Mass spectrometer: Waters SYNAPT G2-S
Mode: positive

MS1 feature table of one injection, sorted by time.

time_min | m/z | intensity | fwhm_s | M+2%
0.36 | 121.028 | 7.0e1 | 17 | -
0.42 | 209.941 | 1.4e2 | 15 | -
0.55 | 144.992 | 5.5e2 | 36 | -
0.61 | 264.933 | 5.3e2 | 79 | -
0.69 | 112.896 | 1.1e3 | 25 | -
0.75 | 332.094 | 8.7e2 | 22 | -
0.83 | 255.095 | 1.2e3 | 23 | -
0.83 | 204.085 | 1.2e3 | 20 | -
0.83 | 152.057 | 9.6e2 | 44 | -
0.83 | 201.036 | 8.4e2 | 25 | -
0.83 | 162.077 | 6.6e2 | 16 | -
0.83 | 186.076 | 5.0e2 | 20 | -
0.89 | 132.988 | 1.0e3 | 16 | -
0.89 | 245.078 | 9.4e2 | 23 | -
0.89 | 198.037 | 7.6e2 | 15 | -
0.94 | 429.024 | 1.1e3 | 16 | -
0.94 | 175.024 | 1.1e3 | 15 | -
0.94 | 272.124 | 9.5e2 | 24 | -
0.94 | 136.015 | 8.5e2 | 15 | -
0.94 | 189.005 | 7.8e2 | 16 | -
0.94 | 201.073 | 5.7e2 | 15 | -
0.94 | 173.056 | 4.6e2 | 33 | -
0.94 | 186.992 | 4.2e2 | 20 | -
1.02 | 248.149 | 1.2e3 | 23 | -
1.02 | 158.092 | 1.1e3 | 16 | -
1.02 | 297.107 | 9.8e2 | 15 | -
1.02 | 361.007 | 3.0e2 | 16 | -
1.08 | 154.061 | 1.1e3 | 16 | -
1.08 | 275.123 | 9.1e2 | 24 | -
1.08 | 284.073 | 8.7e2 | 31 | -
1.08 | 362.083 | 3.6e2 | 20 | -
1.08 | 187.126 | 3.5e2 | 28 | -
1.16 | 143.034 | 9.2e2 | 28 | -
1.16 | 349.139 | 8.4e2 | 16 | -
1.16 | 213.037 | 7.6e2 | 13 | -
1.16 | 229.096 | 5.2e2 | 16 | -
1.16 | 286.070 | 2.7e2 | 41 | -
1.22 | 308.085 | 6.3e2 | 21 | -
1.22 | 190.053 | 2.6e2 | 20 | -
1.29 | 139.050 | 1.1e3 | 15 | -
1.29 | 230.102 | 1.1e3 | 32 | -
1.29 | 353.085 | 8.5e2 | 24 | -
1.29 | 136.932 | 8.3e2 | 28 | -
1.29 | 164.107 | 8.2e2 | 28 | -
1.29 | 184.097 | 7.5e2 | 20 | -
1.29 | 151.062 | 7.3e2 | 15 | -
1.29 | 260.057 | 3.9e2 | 20 | -
1.29 | 265.117 | 3.3e2 | 28 | -
1.29 | 115.039 | 2.2e2 | 32 | -
1.29 | 293.147 | 1.7e2 | 23 | -
1.35 | 172.038 | 9.4e2 | 20 | -
1.35 | 137.060 | 7.4e2 | 28 | -
1.35 | 104.071 | 7.1e2 | 16 | -
1.35 | 185.092 | 7.1e2 | 20 | -
1.35 | 197.056 | 4.8e2 | 24 | -
1.35 | 110.009 | 4.3e2 | 47 | -
1.35 | 215.971 | 3.4e2 | 23 | -
1.35 | 369.042 | 3.1e2 | 20 | -
1.35 | 164.986 | 1.9e2 | 24 | -
1.41 | 190.017 | 8.5e2 | 20 | -
1.41 | 143.002 | 7.8e2 | 20 | -
1.41 | 108.045 | 7.3e2 | 15 | -
1.41 | 267.076 | 5.7e2 | 23 | -
1.41 | 222.037 | 5.1e2 | 20 | -
1.41 | 166.123 | 2.5e2 | 15 | -
1.41 | 203.034 | 2.3e2 | 20 | -
1.49 | 148.039 | 1.1e3 | 16 | -
1.49 | 137.988 | 6.9e2 | 51 | -
1.49 | 187.107 | 6.4e2 | 20 | -
1.49 | 201.020 | 4.9e2 | 20 | -
1.49 | 172.977 | 4.5e2 | 32 | -
1.49 | 251.136 | 3.8e2 | 36 | -
1.49 | 158.962 | 2.7e2 | 36 | -
1.54 | 119.016 | 1.0e3 | 13 | -
1.54 | 322.038 | 9.9e2 | 13 | -
1.54 | 155.082 | 9.2e2 | 24 | -
1.54 | 255.096 | 8.6e2 | 13 | -
1.54 | 195.912 | 8.4e2 | 31 | -
1.54 | 423.089 | 7.2e2 | 16 | -
1.54 | 212.103 | 4.6e2 | 28 | -
1.54 | 186.055 | 4.2e2 | 28 | -
1.54 | 321.082 | 3.2e2 | 36 | -
1.62 | 126.971 | 5.9e2 | 49 | -
1.62 | 142.966 | 5.2e2 | 31 | -
1.62 | 131.951 | 3.8e2 | 47 | -
1.68 | 195.075 | 9.5e2 | 16 | -
1.76 | 163.086 | 1.2e3 | 32 | -
1.81 | 122.060 | 8.2e2 | 93 | -
1.81 | 204.103 | 8.0e2 | 48 | -
1.81 | 306.135 | 7.7e2 | 28 | -
1.87 | 230.078 | 1.2e3 | 17 | -
1.87 | 241.068 | 1.2e3 | 12 | -
1.87 | 224.091 | 1.1e3 | 40 | -
1.87 | 158.081 | 9.6e2 | 37 | -
1.87 | 113.060 | 9.2e2 | 33 | -
1.87 | 288.086 | 8.6e2 | 40 | -
1.87 | 415.119 | 8.0e2 | 25 | -
1.87 | 181.050 | 7.8e2 | 45 | -
1.95 | 151.086 | 1.0e3 | 23 | -
1.95 | 367.144 | 9.9e2 | 17 | -
